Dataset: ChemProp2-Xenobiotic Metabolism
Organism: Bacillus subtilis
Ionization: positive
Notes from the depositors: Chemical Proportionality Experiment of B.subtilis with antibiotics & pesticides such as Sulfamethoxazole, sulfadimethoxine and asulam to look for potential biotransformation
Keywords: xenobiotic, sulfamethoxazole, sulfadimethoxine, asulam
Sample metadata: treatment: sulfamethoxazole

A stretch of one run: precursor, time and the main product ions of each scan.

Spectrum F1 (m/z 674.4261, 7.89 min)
dominant, above 70% of base peak | 74.097 183.163
minor, 10-30% | 147.186 185.160

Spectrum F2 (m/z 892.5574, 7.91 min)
dominant, above 70% of base peak | 74.097 183.162
minor, 10-30% | 147.185 185.159 401.293 403.291
trace, below 10% | 184.166 292.228 303.335 487.578

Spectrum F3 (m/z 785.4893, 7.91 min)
dominant, above 70% of base peak | 74.097 183.162
major, 30-70% | 185.159
minor, 10-30% | 147.185 403.291
trace, below 10% | 102.120 242.872 371.318 401.289

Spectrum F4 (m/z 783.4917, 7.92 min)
dominant, above 70% of base peak | 74.097 183.162
minor, 10-30% | 147.185 185.159
trace, below 10% | 292.227 322.791 401.292 403.294 654.913

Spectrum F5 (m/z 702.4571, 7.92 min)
dominant, above 70% of base peak | 74.097 183.162
minor, 10-30% | 147.186 185.160
trace, below 10% | 98.866 145.159 303.341 346.186

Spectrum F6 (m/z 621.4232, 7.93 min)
dominant, above 70% of base peak | 74.097
major, 30-70% | 183.162
minor, 10-30% | 185.159
trace, below 10% | 57.070 147.186

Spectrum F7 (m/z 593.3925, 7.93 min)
dominant, above 70% of base peak | 74.097
major, 30-70% | 183.162
minor, 10-30% | 185.159
trace, below 10% | 147.185 224.839 236.195 260.250 431.138 583.989

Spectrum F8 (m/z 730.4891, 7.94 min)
dominant, above 70% of base peak | 74.097 183.162
minor, 10-30% | 147.186 185.159
trace, below 10% | 57.071 184.166 292.228 294.224 401.294 403.292

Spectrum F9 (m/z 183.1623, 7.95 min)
dominant, above 70% of base peak | 74.097
minor, 10-30% | 72.938 113.964 131.974 159.969
trace, below 10% | 56.943 57.071 70.066 86.061 86.097 90.948 96.938 97.969 102.949 113.071 114.949 116.967 127.123 132.959 138.128 141.959 148.977 154.991 155.118 155.975 159.947 177.957

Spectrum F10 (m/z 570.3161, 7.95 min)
dominant, above 70% of base peak | 74.097 132.055
minor, 10-30% | 96.079 134.052
trace, below 10% | 183.163 205.144 303.336 401.345

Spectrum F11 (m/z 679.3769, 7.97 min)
dominant, above 70% of base peak | 132.055
major, 30-70% | 74.097
minor, 10-30% | 96.079 134.052 183.163 205.144 218.994 241.120
trace, below 10% | 65.008 94.855 122.151 147.185 184.164 185.159 243.118 303.347 310.968 350.187 357.341

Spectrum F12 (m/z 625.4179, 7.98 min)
dominant, above 70% of base peak | 74.097
major, 30-70% | 185.160
minor, 10-30% | 183.162
trace, below 10% | 55.013 75.100 77.064 147.186 184.166 249.974 264.163 303.325

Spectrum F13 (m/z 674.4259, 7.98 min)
dominant, above 70% of base peak | 74.097 183.162
minor, 10-30% | 147.186 185.159
trace, below 10% | 125.063 224.010 292.229 319.940 602.625

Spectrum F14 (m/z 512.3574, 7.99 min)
dominant, above 70% of base peak | 74.097
minor, 10-30% | 183.162
trace, below 10% | 147.185 185.160 249.914 270.925

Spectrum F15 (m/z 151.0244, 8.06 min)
dominant, above 70% of base peak | 94.029 95.086 105.070 109.065 123.081 131.953
major, 30-70% | 67.055 81.070 91.054 95.049 107.086 109.101 123.055 133.101 151.025
minor, 10-30% | 147.192

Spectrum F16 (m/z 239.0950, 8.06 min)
dominant, above 70% of base peak | 94.029
major, 30-70% | 118.065
minor, 10-30% | 118.886 211.087

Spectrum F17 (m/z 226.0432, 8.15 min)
dominant, above 70% of base peak | 226.043
minor, 10-30% | 86.060
trace, below 10% | 87.064 170.137 183.134 198.132 210.249

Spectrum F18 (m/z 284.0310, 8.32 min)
dominant, above 70% of base peak | 269.973
minor, 10-30% | 73.047 91.058
trace, below 10% | 93.055 268.023 281.230

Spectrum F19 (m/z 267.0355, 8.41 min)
dominant, above 70% of base peak | 73.047 91.058
minor, 10-30% | 66.901 229.001 252.982

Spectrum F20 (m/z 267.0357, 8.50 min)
dominant, above 70% of base peak | 73.047 91.058
minor, 10-30% | 56.041 229.001 252.982

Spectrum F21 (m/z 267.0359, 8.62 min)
dominant, above 70% of base peak | 73.047 91.058
minor, 10-30% | 50.999 67.935 68.923 154.023 252.984

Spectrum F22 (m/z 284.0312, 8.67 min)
dominant, above 70% of base peak | 269.978
major, 30-70% | 270.002
minor, 10-30% | 73.047 91.058 93.054 162.046 224.898 267.996
trace, below 10% | 65.929 86.936 96.915 99.097 265.025 282.292

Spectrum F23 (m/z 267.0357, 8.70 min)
dominant, above 70% of base peak | 73.048 91.058
major, 30-70% | 252.983
minor, 10-30% | 51.941 113.893 156.839 159.076 229.001 229.190 247.014

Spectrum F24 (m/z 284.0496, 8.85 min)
dominant, above 70% of base peak | 269.972
major, 30-70% | 91.058 270.001
minor, 10-30% | 73.047 267.996 284.049
trace, below 10% | 89.915 92.057 119.032 130.065

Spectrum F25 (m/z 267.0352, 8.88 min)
dominant, above 70% of base peak | 91.058
major, 30-70% | 73.047
minor, 10-30% | 112.859 172.835 225.045 229.001 241.048 252.986 265.021

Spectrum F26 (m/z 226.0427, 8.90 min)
dominant, above 70% of base peak | 226.043
minor, 10-30% | 86.060 198.131
trace, below 10% | 56.050 68.057 75.936 87.064 170.136 182.136

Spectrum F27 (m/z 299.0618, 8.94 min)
dominant, above 70% of base peak | 299.062
major, 30-70% | 285.028
minor, 10-30% | 73.047 91.058 268.997 283.026
trace, below 10% | 100.955 225.041

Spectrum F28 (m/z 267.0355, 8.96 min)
dominant, above 70% of base peak | 73.047 91.058
minor, 10-30% | 227.022 229.002 252.983 265.020 267.033

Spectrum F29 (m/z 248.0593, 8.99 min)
dominant, above 70% of base peak | 225.043
minor, 10-30% | 227.022
trace, below 10% | 55.035 245.033
